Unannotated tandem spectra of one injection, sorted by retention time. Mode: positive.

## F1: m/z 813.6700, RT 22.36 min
# above 33% of base peak
184.023
# 8-33%
185.017 / 795.651
# below 8%
186.126 / 794.756

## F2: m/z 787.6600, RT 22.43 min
# above 33% of base peak
184.113
# 8-33%
185.112 / 769.752
# below 8%
186.092 / 768.822

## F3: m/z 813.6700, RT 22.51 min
# above 33% of base peak
184.069
# 8-33%
185.180 / 755.698 / 795.756
# below 8%
186.112 / 753.749 / 754.722 / 794.759 / 796.757

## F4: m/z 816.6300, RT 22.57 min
# above 33% of base peak
184.071
# 8-33%
185.039 / 757.588
# below 8%
186.031 / 760.672 / 773.623 / 797.839 / 798.783

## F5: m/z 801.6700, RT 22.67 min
# above 33% of base peak
184.021
# 8-33%
185.007 / 782.690 / 783.743
# below 8%
186.021

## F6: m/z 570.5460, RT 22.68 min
# above 33% of base peak
225.129 / 272.234 / 299.195
# 8-33%
135.059 / 254.231 / 271.254 / 328.260 / 496.455
# below 8%
121.014 / 123.058 / 125.134 / 137.071 / 149.080 / 151.081 / 158.144 / 163.070 / 172.154 / 207.136 / 253.224 / 283.290 / 327.365 / 514.423

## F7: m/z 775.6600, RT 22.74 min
# above 33% of base peak
184.054
# 8-33%
185.085 / 186.171 / 757.746
# below 8%
650.690 / 651.714 / 756.846

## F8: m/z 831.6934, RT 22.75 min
# above 33% of base peak
184.028 / 813.659
# 8-33%
446.336 / 447.326
# below 8%
185.038 / 385.352 / 386.251 / 465.367 / 575.591 / 772.581

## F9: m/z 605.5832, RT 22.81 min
# above 33% of base peak
299.293 / 346.354 / 570.614 / 588.625
# 8-33%
587.779
# below 8%
264.313 / 265.321 / 300.340 / 345.415 / 569.825 / 575.686 / 586.974

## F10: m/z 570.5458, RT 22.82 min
# above 33% of base peak
225.133 / 272.233 / 299.211
# 8-33%
254.243 / 328.280 / 496.484 / 551.556 / 552.545
# below 8%
121.139 / 123.061 / 125.059 / 135.111 / 136.083 / 137.088 / 149.037 / 151.129 / 153.129 / 163.071 / 164.129 / 172.191 / 177.134 / 184.077 / 207.240 / 226.252 / 253.313 / 273.308 / 283.202 / 300.285 / 327.309 / 514.554 / 553.443

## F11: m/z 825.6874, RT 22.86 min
# above 33% of base peak
184.086 / 766.646
# 8-33%
807.735
# below 8%
185.017 / 642.683 / 765.587

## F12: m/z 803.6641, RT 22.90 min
# above 33% of base peak
184.072
# 8-33%
759.549 / 760.550 / 785.748
# below 8%
185.011 / 186.035 / 414.416 / 641.743 / 662.597 / 784.707

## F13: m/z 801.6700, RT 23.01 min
# above 33% of base peak
184.051
# 8-33%
185.065 / 783.735
# below 8%
186.135 / 782.737

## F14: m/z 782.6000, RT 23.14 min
# above 33% of base peak
184.073 / 362.277
# 8-33%
361.273 / 363.280 / 421.327 / 422.329
# below 8%
95.085 / 105.070 / 119.086 / 121.101 / 129.055 / 131.085 / 146.982 / 203.180 / 204.183 / 264.268 / 322.348 / 323.350 / 339.289 / 420.324 / 577.515 / 598.548 / 599.499 / 641.587 / 722.551 / 723.464 / 723.570 / 764.585

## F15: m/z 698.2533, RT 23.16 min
# above 33% of base peak
149.045 / 221.084 / 225.043 / 239.095 / 281.051 / 295.103 / 299.061
# 8-33%
167.055 / 207.032 / 355.069 / 369.122
# below 8%
147.066 / 209.012 / 227.023 / 313.113 / 341.019

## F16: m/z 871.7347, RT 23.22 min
# above 33% of base peak
268.084 / 688.652 / 787.643 / 812.675 / 813.649
# 8-33%
250.134 / 269.096 / 633.363 / 786.780 / 812.074
# below 8%
184.087 / 184.995 / 419.336 / 475.029 / 507.256 / 573.479 / 597.438 / 686.728 / 687.518 / 689.750 / 722.513 / 740.385 / 788.295 / 800.831 / 836.019 / 852.946 / 853.737

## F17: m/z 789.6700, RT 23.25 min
# above 33% of base peak
184.044
# 8-33%
185.027 / 770.695 / 771.696
# below 8%
186.009

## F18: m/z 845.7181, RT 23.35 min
# above 33% of base peak
184.073
# 8-33%
185.076 / 268.131
# below 8%
104.107 / 106.904 / 181.951 / 201.245 / 297.290 / 345.331 / 466.268

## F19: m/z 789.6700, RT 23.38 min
# above 33% of base peak
184.032
# 8-33%
185.016 / 771.694
# below 8%
186.008 / 770.636

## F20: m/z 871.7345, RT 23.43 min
# above 33% of base peak
812.603 / 813.635
# 8-33%
268.178 / 635.360 / 688.639 / 787.696 / 811.965 / 841.681 / 853.879
# below 8%
184.038 / 186.220 / 196.003 / 269.137 / 288.150 / 427.377 / 472.503 / 547.368 / 587.454 / 628.682 / 644.678 / 647.883 / 651.782 / 665.988 / 687.773 / 710.009 / 752.593 / 774.380 / 795.918 / 800.671 / 809.634 / 810.630 / 825.860 / 828.934 / 835.782 / 838.924 / 854.781

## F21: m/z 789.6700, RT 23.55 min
# above 33% of base peak
184.059
# 8-33%
185.012 / 771.699
# below 8%
186.056 / 770.758

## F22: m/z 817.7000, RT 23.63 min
# above 33% of base peak
184.015
# 8-33%
185.005 / 186.035 / 799.706
# below 8%
761.576 / 774.619

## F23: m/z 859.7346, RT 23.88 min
# above 33% of base peak
184.073
# 8-33%
385.274 / 386.276
# below 8%
146.980 / 281.148 / 304.202 / 345.275 / 353.983 / 660.528 / 670.788 / 674.162 / 674.741 / 719.558

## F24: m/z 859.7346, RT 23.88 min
# above 33% of base peak
474.448 / 475.401 / 841.885
# 8-33%
385.306 / 386.366 / 800.616 / 801.868 / 829.988 / 859.735
# below 8%
390.747 / 473.783 / 512.271 / 521.561 / 572.731 / 577.751 / 603.685 / 618.695 / 620.874 / 621.489 / 676.883 / 717.856 / 718.844 / 799.666 / 823.898 / 824.882 / 826.594 / 840.856

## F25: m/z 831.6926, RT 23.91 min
# above 33% of base peak
184.057 / 813.767
# 8-33%
669.726
# below 8%
184.818 / 668.743

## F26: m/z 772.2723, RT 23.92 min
# above 33% of base peak
149.045 / 221.084 / 225.043 / 239.095 / 281.051 / 299.061
# 8-33%
167.055 / 184.073 / 207.032 / 295.103 / 355.070
# below 8%
147.066 / 209.012 / 285.010 / 313.113 / 359.027 / 369.122

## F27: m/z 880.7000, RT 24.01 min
# above 33% of base peak
184.043
# 8-33%
185.049 / 880.693
# below 8%
186.058 / 593.490 / 594.570 / 696.799 / 820.738 / 821.677

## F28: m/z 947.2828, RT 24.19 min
# above 33% of base peak
864.796
# 8-33%
850.733 / 865.696 / 886.592 / 887.667 / 888.815 / 911.838 / 928.773 / 929.904
# below 8%
588.432 / 604.621 / 635.408 / 646.642 / 783.839 / 804.636 / 823.817 / 825.834 / 829.790 / 835.797 / 836.828 / 837.737 / 844.560 / 851.666 / 852.642 / 861.761 / 862.782 / 863.950 / 871.324 / 878.732 / 879.725 / 883.942 / 884.793 / 889.846 / 901.962 / 902.845 / 914.762

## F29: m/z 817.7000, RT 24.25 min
# above 33% of base peak
184.071
# 8-33%
185.074 / 186.039 / 799.761

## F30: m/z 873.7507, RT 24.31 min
# above 33% of base peak
815.823 / 856.904
# 8-33%
268.213 / 591.469 / 596.248 / 599.649 / 613.746 / 630.785 / 635.365 / 690.652 / 814.602 / 827.960 / 856.131
# below 8%
250.008 / 489.558 / 527.530 / 543.546 / 557.766 / 574.744 / 576.647 / 578.614 / 582.749 / 590.492 / 594.395 / 617.605 / 691.676 / 720.025 / 779.686 / 783.260 / 789.771 / 795.904 / 797.878 / 802.662 / 841.778 / 845.844 / 851.581

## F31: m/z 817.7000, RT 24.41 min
# above 33% of base peak
184.021
# 8-33%
185.020 / 186.035 / 799.684

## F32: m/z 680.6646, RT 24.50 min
# above 33% of base peak
604.660 / 622.593 / 662.698
# 8-33%
383.340 / 623.301 / 624.312 / 663.583
# below 8%
296.343 / 339.411 / 411.794 / 422.446 / 440.660 / 441.282 / 491.696 / 506.679 / 522.395 / 545.209 / 560.483 / 561.697 / 566.456 / 593.760 / 598.447 / 615.312 / 620.415 / 621.400 / 626.372 / 635.472 / 637.498 / 643.951 / 644.743 / 645.747

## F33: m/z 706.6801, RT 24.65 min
# above 33% of base peak
580.466 / 630.669 / 648.585
# 8-33%
437.500 / 454.351 / 579.452 / 581.546 / 609.728 / 671.675 / 688.690 / 689.701
# below 8%
322.366 / 338.203 / 365.354 / 367.216 / 394.356 / 411.379 / 422.439 / 436.422 / 439.307 / 453.396 / 537.356 / 538.889 / 605.307 / 625.318 / 645.130 / 646.648 / 649.444 / 650.216 / 651.427 / 663.015 / 664.446 / 687.804 / 690.747

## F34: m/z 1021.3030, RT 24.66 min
# above 33% of base peak
838.849 / 839.808 / 840.766 / 851.767 / 936.757 / 1002.980
# 8-33%
432.205 / 629.907 / 663.748 / 709.752 / 711.568 / 740.718 / 795.787 / 837.751 / 853.107 / 854.865 / 897.053 / 938.868 / 939.846 / 945.603 / 960.792 / 961.729 / 962.840 / 963.813 / 985.621 / 1003.857
# below 8%
679.610 / 739.467 / 743.565 / 825.442 / 853.777 / 881.699 / 905.763 / 918.682 / 977.759 / 1012.854

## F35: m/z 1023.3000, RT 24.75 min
# above 33% of base peak
853.821 / 854.877 / 938.717 / 963.541 / 1004.903 / 1005.782
# 8-33%
345.224 / 484.427 / 576.650 / 578.467 / 579.606 / 649.698 / 664.840 / 721.587 / 741.683 / 754.577 / 759.614 / 806.484 / 812.583 / 823.890 / 837.651 / 840.935 / 852.744 / 856.681 / 860.618 / 904.747 / 906.681 / 907.660 / 925.834 / 936.047 / 962.094 / 964.829 / 965.766 / 986.915 / 987.987 / 1007.104

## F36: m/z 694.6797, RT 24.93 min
# above 33% of base peak
618.737 / 636.630 / 676.777
# below 8%
214.134 / 311.340 / 406.438 / 423.726 / 431.435 / 573.532 / 590.597 / 597.335 / 609.985 / 619.421 / 635.451 / 637.343 / 637.944 / 651.086 / 658.969 / 677.655

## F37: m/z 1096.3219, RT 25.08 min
# above 33% of base peak
677.529 / 815.863 / 1012.843 / 1023.849 / 1028.850 / 1037.310 / 1038.455 / 1040.241 / 1078.898 / 1079.887
# 8-33%
712.771 / 751.968 / 754.598 / 772.873 / 788.964 / 804.050 / 866.496 / 894.831 / 906.461 / 926.975 / 968.997 / 979.691 / 1014.578 / 1015.852 / 1020.412 / 1029.874 / 1033.037 / 1034.413 / 1035.262 / 1036.545 / 1050.064 / 1051.189 / 1055.017 / 1075.944 / 1077.725 / 1081.768

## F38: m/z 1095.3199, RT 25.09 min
# above 33% of base peak
785.577 / 813.600 / 814.597
# 8-33%
402.221 / 430.235 / 465.455 / 703.555 / 786.691 / 787.586 / 788.707 / 911.878 / 979.428 / 1010.076 / 1010.848 / 1013.749 / 1035.596 / 1036.720 / 1076.686 / 1077.829
# below 8%
512.494 / 652.593 / 715.639 / 731.454 / 750.874 / 755.734 / 758.479 / 1008.056 / 1008.960 / 1012.598 / 1027.494 / 1037.807 / 1059.025 / 1073.927 / 1074.790 / 1075.516 / 1078.718

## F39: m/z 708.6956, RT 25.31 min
# above 33% of base peak
632.699 / 650.632
# 8-33%
652.043 / 691.632
# below 8%
311.264 / 338.969 / 369.380 / 411.306 / 452.851 / 469.575 / 519.277 / 647.382 / 689.777 / 690.870

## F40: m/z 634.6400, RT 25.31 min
# above 33% of base peak
264.268 / 265.272
# 8-33%
252.268 / 253.272 / 266.274 / 282.279 / 283.282 / 616.636
# below 8%
254.275 / 284.285 / 368.388 / 369.392 / 634.641

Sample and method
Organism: Homo sapiens
Acquired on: LTQ Velos ETD
Sample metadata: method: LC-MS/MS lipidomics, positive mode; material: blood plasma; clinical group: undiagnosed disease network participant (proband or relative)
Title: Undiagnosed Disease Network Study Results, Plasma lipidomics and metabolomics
